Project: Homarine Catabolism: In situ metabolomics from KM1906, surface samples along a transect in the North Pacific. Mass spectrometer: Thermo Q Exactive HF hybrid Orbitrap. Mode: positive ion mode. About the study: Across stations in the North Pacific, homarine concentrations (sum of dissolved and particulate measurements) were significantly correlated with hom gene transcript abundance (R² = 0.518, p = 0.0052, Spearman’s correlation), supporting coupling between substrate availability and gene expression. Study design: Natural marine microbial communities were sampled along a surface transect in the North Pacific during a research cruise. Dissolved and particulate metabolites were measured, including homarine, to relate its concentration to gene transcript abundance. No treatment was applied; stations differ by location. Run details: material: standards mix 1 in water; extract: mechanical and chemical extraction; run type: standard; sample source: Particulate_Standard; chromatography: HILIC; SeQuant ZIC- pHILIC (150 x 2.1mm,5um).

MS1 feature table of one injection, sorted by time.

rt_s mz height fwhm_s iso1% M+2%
624 161.092 4.7e4 26 - -
624 364.084 3.0e4 9 - -
624 108.058 2.9e4 9 - -
624 73.065 2.6e4 11 - -
624 384.359 2.5e4 8 - -
625 132.077 8.4e4 79 - -
625 178.059 5.6e4 32 - -
625 299.055 4.6e4 24 - -
625 135.102 4.2e4 47 - -
625 212.165 3.3e4 28 - -
625 100.040 3.0e4 17 - -
626 95.050 8.1e4 5 - -
626 83.038 3.9e4 14 - -
626 118.123 3.6e4 32 - -
628 195.088 3.3e4 14 - -
628 250.051 3.1e4 10 - -
628 234.185 3.0e4 7 - -
628 169.122 2.8e4 9 - -
629 158.081 8.7e4 30 - -
629 219.073 7.2e4 23 - -
629 285.075 3.7e4 26 - -
629 98.985 3.1e4 18 - -
629 253.023 2.8e4 12 - -
629 114.956 2.7e4 11 - -
630 93.022 1.1e5 369 - -
630 156.991 2.6e4 10 - -
630 210.043 2.5e4 5 - -
630 91.051 2.4e4 5 - -
630 122.060 2.4e4 10 - -
631 396.037 3.3e4 24 - -
632 95.050 1.0e5 14 - -
632 127.075 3.2e4 7 - -
632 89.035 3.0e4 5 - -
632 343.154 4.8e4 50 - -
632 411.989 3.9e4 27 - -
632 73.065 2.5e4 5 - -
632 104.037 2.4e4 14 - -
633 492.324 4.1e4 31 - -
633 427.104 2.7e4 16 - -
634 87.056 1.1e5 25 - -
634 252.068 3.3e4 18 - -
634 231.983 2.4e4 7 - -
635 279.082 9.0e4 24 - -
635 424.263 6.3e4 90 - -
635 141.005 2.8e4 14 - -
635 284.988 2.4e4 6 - -
636 340.036 8.5e4 20 - -
636 118.035 7.9e4 45 - -
636 134.064 5.8e4 27 - -
636 300.977 3.9e4 13 - -
636 314.998 3.1e4 13 - -
636 89.108 2.8e4 9 - -
636 83.018 2.6e4 14 - -
636 316.188 2.6e4 14 - -
637 155.043 1.0e5 27 - -
637 134.070 8.5e4 8 - -
637 235.104 3.9e4 14 - -
637 146.092 3.3e4 30 - -
638 108.056 4.0e4 36 - -
638 131.082 3.6e4 24 - -
638 248.170 3.1e4 8 - -
638 271.007 2.9e4 8 - -
638 284.295 2.7e4 14 - -
638 176.067 2.6e4 16 - -
639 236.088 1.2e5 24 - -
639 360.180 4.1e4 43 - -
639 254.098 3.6e4 8 - -
639 157.979 2.9e4 19 - -
639 357.098 2.5e4 4 - -
639 191.164 2.5e4 10 - -
640 196.057 1.0e5 33 - -
640 382.046 9.0e4 22 - -
640 355.934 4.2e4 10 - -
640 160.181 3.4e4 21 - -
640 83.536 3.0e4 12 - -
640 200.042 2.9e4 7 - -
640 127.087 2.9e4 13 - -
640 178.123 2.7e4 18 - -
640 195.023 2.7e4 5 - -
641 60.058 1.1e5 8 - -
641 115.557 3.0e4 9 - -
642 171.138 3.5e4 44 - -
642 397.057 3.1e4 8 - -
642 140.037 2.7e4 5 - -
642 210.043 2.5e4 5 - -
642 69.045 6.6e4 19 - -
642 116.034 4.7e4 26 - -
642 270.148 3.3e4 8 - -
642 74.024 3.2e4 16 - -
642 227.183 2.9e4 17 - -
642 112.040 2.8e4 4 - -
643 320.109 9.0e4 25 - -
643 85.051 5.6e4 14 - -
643 107.061 5.4e4 16 - -
643 125.020 5.1e4 29 - -
643 170.118 2.7e4 13 - -
643 371.327 2.4e4 8 - -
644 75.100 9.4e4 364 - -
644 97.040 6.6e4 27 - -
644 120.056 5.1e4 4 - -
644 115.095 4.1e4 56 - -
644 62.982 3.3e4 43 - -
644 235.054 3.1e4 17 - -
644 294.079 2.7e4 7 - -
645 148.073 7.3e4 23 - -
645 419.315 3.6e4 13 - -
645 148.083 3.4e4 17 - -
645 101.108 2.6e4 14 - -
646 91.030 6.4e4 9 - -
646 97.076 5.9e4 15 - -
646 230.248 3.9e4 38 - -
646 277.114 3.4e4 19 - -
646 250.051 3.4e4 19 - -
646 396.395 3.3e4 8 - -
646 199.053 3.0e4 8 - -
646 238.085 2.9e4 20 - -
646 198.185 2.9e4 19 - -
647 183.062 8.8e4 24 - -
647 167.047 6.7e4 43 - -
647 216.095 6.2e4 11 - -
647 370.046 5.8e4 25 - -
647 265.112 4.0e4 48 - -
647 316.188 3.2e4 8 - -
647 111.069 3.1e4 9 - -
648 83.038 4.7e4 19 - -
648 99.531 3.5e4 16 - -
648 218.139 3.5e4 14 - -
648 121.063 2.9e4 11 - -
648 172.152 2.7e4 11 - -
648 209.153 2.7e4 13 - -
649 210.072 1.2e5 24 - -
649 95.050 1.1e5 22 - -
649 72.045 2.3e4 5 - -
650 314.998 3.9e4 11 - -
650 165.051 2.5e4 6 - -
651 77.039 5.8e4 17 - -
651 89.060 3.4e4 21 - -
651 91.543 3.4e4 5 - -
651 164.136 3.3e4 7 - -
651 159.030 5.4e4 29 - -
651 241.019 3.5e4 23 - -
651 252.144 3.1e4 17 - -
652 167.093 6.6e4 52 - -
652 109.101 3.4e4 36 - -
652 115.087 2.7e4 7 - -
652 212.165 2.6e4 11 - -
652 169.046 2.6e4 10 - -
652 230.175 2.4e4 5 - -
653 60.058 1.1e5 18 - -
653 200.042 4.3e4 14 - -
653 166.050 2.9e4 9 - -
654 88.051 3.6e4 19 - -
655 73.532 9.1e4 43 - -
655 99.056 4.9e4 14 - -
655 184.029 3.2e4 21 - -
655 248.169 3.1e4 10 - -
656 208.127 4.7e4 61 - -
656 237.987 4.2e4 15 - -
656 63.064 3.5e4 16 - -
656 236.073 3.5e4 22 - -
656 126.066 3.3e4 21 - -
657 114.956 4.7e4 10 - -
657 195.974 4.7e4 10 - -
658 122.547 8.3e4 53 - -
658 102.128 3.9e4 38 - -
659 190.050 5.3e4 14 - -
659 61.048 4.3e4 56 - -
659 360.180 4.0e4 14 - -
660 332.147 5.5e4 10 - -
660 240.998 4.4e4 17 - -
660 132.189 4.2e4 18 - -
660 98.995 3.3e4 52 - -
660 201.117 1.1e5 9 - -
660 187.109 1.0e5 13 - -
660 246.091 9.5e4 19 - -
660 382.057 9.0e4 9 - -
660 377.056 8.1e4 31 - -
660 131.684 7.4e4 13 - -
660 132.471 6.1e4 8 - -
660 120.972 4.6e4 12 - -
660 146.092 4.4e4 20 - -
661 246.110 1.1e5 18 - -
661 188.102 6.0e4 13 - -
661 132.157 5.3e4 7 - -
662 227.284 8.7e4 26 - -
662 247.102 5.9e4 21 - -
662 226.021 5.5e4 19 - -
662 334.089 4.2e4 41 - -
663 244.075 9.1e4 18 - -
663 91.059 5.8e4 11 - -
663 309.069 5.5e4 11 - -
663 77.039 5.2e4 55 - -
664 88.040 8.2e4 24 - -
664 73.077 6.8e4 11 - -
664 274.274 6.0e4 11 - -
664 115.051 5.8e4 18 - -
664 343.154 4.1e4 12 - -
665 322.108 6.1e4 11 - -
665 98.097 3.7e4 25 - -
666 459.184 1.1e5 12 - -
666 198.124 1.1e5 13 - -
666 269.094 6.9e4 5 - -
666 340.083 5.9e4 9 - -
666 233.112 5.6e4 72 - -
666 240.142 5.2e4 36 - -
666 125.000 4.4e4 13 - -
667 169.046 5.5e4 14 - -
668 184.073 9.9e4 6 - -
668 268.052 9.0e4 14 - -
668 320.072 5.3e4 12 - -
668 230.248 4.3e4 11 - -
668 288.149 4.1e4 15 - -
669 232.154 7.4e4 13 - -
669 85.048 6.4e4 15 - -
669 215.088 6.3e4 17 - -
669 284.106 5.9e4 4 - -
669 107.071 5.7e4 64 - -
669 105.045 4.9e4 24 - -
669 87.092 4.8e4 6 - -
670 236.072 5.9e4 21 - -
671 251.124 5.0e4 11 - -
671 228.027 3.6e4 10 - -
672 118.035 8.5e4 26 - -
672 399.064 4.4e4 37 - -
672 140.143 3.3e4 7 - -
673 144.066 7.0e4 21 - -
673 97.076 5.6e4 27 - -
673 297.049 5.1e4 27 - -
673 228.232 4.8e4 15 - -
673 423.055 4.6e4 16 - -
673 230.140 4.5e4 11 - -
673 241.004 3.5e4 8 - -
673 103.087 3.4e4 10 - -
674 201.027 7.3e4 32 - -
674 382.130 7.1e4 43 - -
674 139.050 2.8e4 18 - -
674 122.027 2.7e4 17 - -
674 364.092 2.6e4 5 - -
674 123.117 2.5e4 18 - -
675 353.936 7.2e4 53 - -
675 253.067 6.7e4 24 - -
675 142.123 4.0e4 9 - -
675 316.188 3.8e4 14 - -
675 269.043 2.8e4 6 - -
675 252.144 2.8e4 9 - -
676 173.064 5.1e4 21 - -
676 198.185 2.7e4 13 - -
677 227.211 3.3e4 7 - -
677 368.425 3.2e4 15 - -
677 284.197 2.8e4 5 - -
678 122.072 1.1e5 37 - -
678 128.107 2.8e4 5 - -
678 140.037 3.3e4 20 - -
678 144.138 2.6e4 9 - -
679 223.987 3.2e4 10 - -
679 224.014 3.0e4 18 - -
679 310.045 2.5e4 11 - -
680 87.092 4.0e4 10 - -
680 172.152 3.1e4 11 - -
680 73.065 2.7e4 12 - -
681 89.060 3.1e4 16 - -
681 107.061 2.8e4 14 - -
681 88.051 2.8e4 18 - -
681 164.136 2.7e4 9 - -
681 126.066 2.5e4 18 - -
682 408.074 1.0e5 21 24 -
682 96.056 4.1e4 29 - -
683 202.071 4.8e4 28 - -
683 84.056 3.2e4 9 - -
683 179.048 3.0e4 9 - -
683 112.087 2.9e4 9 - -
683 97.051 2.5e4 8 - -
683 224.037 2.5e4 25 - -
684 172.097 1.1e5 18 - -
684 367.060 4.3e4 9 - -
684 120.056 3.7e4 12 - -
684 101.108 3.0e4 25 - -
685 93.041 6.2e4 8 - -
685 371.087 3.8e4 6 - -
685 234.185 2.9e4 9 - -
685 229.199 2.8e4 12 - -
685 437.997 2.4e4 4 - -
686 396.395 4.5e4 8 - -
686 411.989 3.6e4 17 - -
686 348.071 3.6e4 17 - -
686 109.101 3.1e4 15 - -
686 245.008 2.6e4 6 - -
686 108.045 2.6e4 6 - -
686 109.076 2.6e4 8 - -
686 189.113 2.4e4 16 - -
687 216.095 4.7e4 6 - -
687 306.075 3.2e4 22 - -
687 63.064 3.2e4 19 - -
687 91.543 2.8e4 17 - -
688 330.073 5.6e4 28 - -
688 201.018 3.2e4 13 - -
688 132.966 2.4e4 18 - -
689 180.062 1.2e5 24 - -
689 161.096 5.2e4 117 - -
689 240.142 4.4e4 25 - -
689 227.212 3.1e4 12 - -
689 144.052 2.7e4 7 - -
690 118.035 7.8e4 7 - -
690 141.005 4.1e4 36 - -
690 115.095 3.9e4 32 - -
690 165.051 3.2e4 14 - -
690 85.051 3.0e4 20 - -
691 95.050 1.2e5 24 - -
691 330.060 7.5e4 22 - -
691 83.038 4.0e4 29 - -
691 135.102 3.6e4 56 - -
691 412.104 5.1e4 16 - -
691 117.066 3.4e4 21 - -
691 419.315 3.2e4 9 - -
691 162.112 3.0e4 11 - -
691 144.138 2.7e4 16 - -
692 211.056 6.3e4 22 - -
692 238.052 4.1e4 16 - -
692 146.092 4.0e4 53 - -
692 336.123 3.6e4 31 - -
692 184.057 3.4e4 28 - -
692 199.053 3.1e4 13 - -
692 130.933 2.8e4 19 - -
692 284.197 2.5e4 5 - -
693 118.035 1.1e5 7 - -
693 143.055 3.7e4 22 - -
693 127.087 3.7e4 22 - -
693 122.097 3.6e4 37 - -
693 383.399 3.4e4 19 - -
693 212.165 3.1e4 12 - -
693 423.055 3.0e4 5 - -
694 399.109 8.3e4 17 - -
694 252.083 4.9e4 18 - -
694 91.042 4.4e4 42 - -
695 163.060 7.0e4 15 - -
695 208.093 6.6e4 16 - -
695 388.181 5.7e4 14 - -
695 289.092 5.2e4 16 - -
695 259.081 4.1e4 10 - -
695 367.048 3.7e4 19 - -
695 422.097 2.7e4 7 - -
696 381.080 9.5e4 16 - -
696 245.051 4.9e4 18 - -
696 105.045 4.4e4 19 - -
697 105.068 1.0e5 15 - -
697 198.097 5.2e4 13 - -
697 387.075 5.2e4 12 - -
697 90.092 4.7e4 26 - -
697 95.546 4.0e4 54 - -
697 446.187 3.9e4 14 - -
697 88.022 3.9e4 26 - -
697 343.154 3.8e4 83 - -
697 211.096 2.4e4 13 - -
698 95.050 1.2e5 20 - -
698 343.123 7.8e4 13 - -
698 82.066 6.1e4 11 - -
698 227.277 5.6e4 48 - -
698 271.058 4.9e4 30 - -
698 172.116 4.2e4 38 - -
698 98.097 2.9e4 34 - -
698 242.222 2.6e4 12 - -
699 97.029 1.2e5 17 - -
699 85.029 9.6e4 14 - -
699 216.095 6.6e4 17 - -
699 457.114 5.5e4 15 - -
700 552.089 4.7e4 12 - -
700 170.048 3.4e4 9 - -
700 173.043 2.7e4 9 - -
701 180.087 7.8e4 17 - -
701 208.127 3.7e4 43 - -
701 60.067 3.6e4 18 - -
701 250.051 3.3e4 27 - -
701 102.128 3.2e4 16 - -
701 88.051 2.9e4 13 - -
701 126.066 2.7e4 22 - -
701 145.097 2.5e4 13 - -
702 118.035 1.0e5 8 - -
702 125.090 2.9e4 28 - -
702 212.164 2.4e4 13 - -
702 272.066 1.1e5 14 - -
702 91.030 7.7e4 85 - -
702 230.006 5.8e4 18 - -
702 126.022 5.7e4 14 - -
702 323.056 4.6e4 9 - -
703 227.279 4.6e4 4 - -
703 280.125 3.8e4 16 - -
703 130.098 2.5e4 13 - -
704 247.017 4.8e4 15 - -
704 199.169 4.0e4 58 - -
704 164.136 3.3e4 13 - -
705 332.058 7.5e4 36 - -
705 169.041 4.4e4 18 - -
705 289.030 3.8e4 14 - -
705 291.044 3.1e4 42 - -
705 160.181 3.0e4 14 - -
706 160.073 4.0e4 14 - -
706 114.074 3.8e4 18 - -
706 66.035 2.7e4 20 - -
706 108.081 2.5e4 15 - -
707 162.076 2.5e4 11 - -
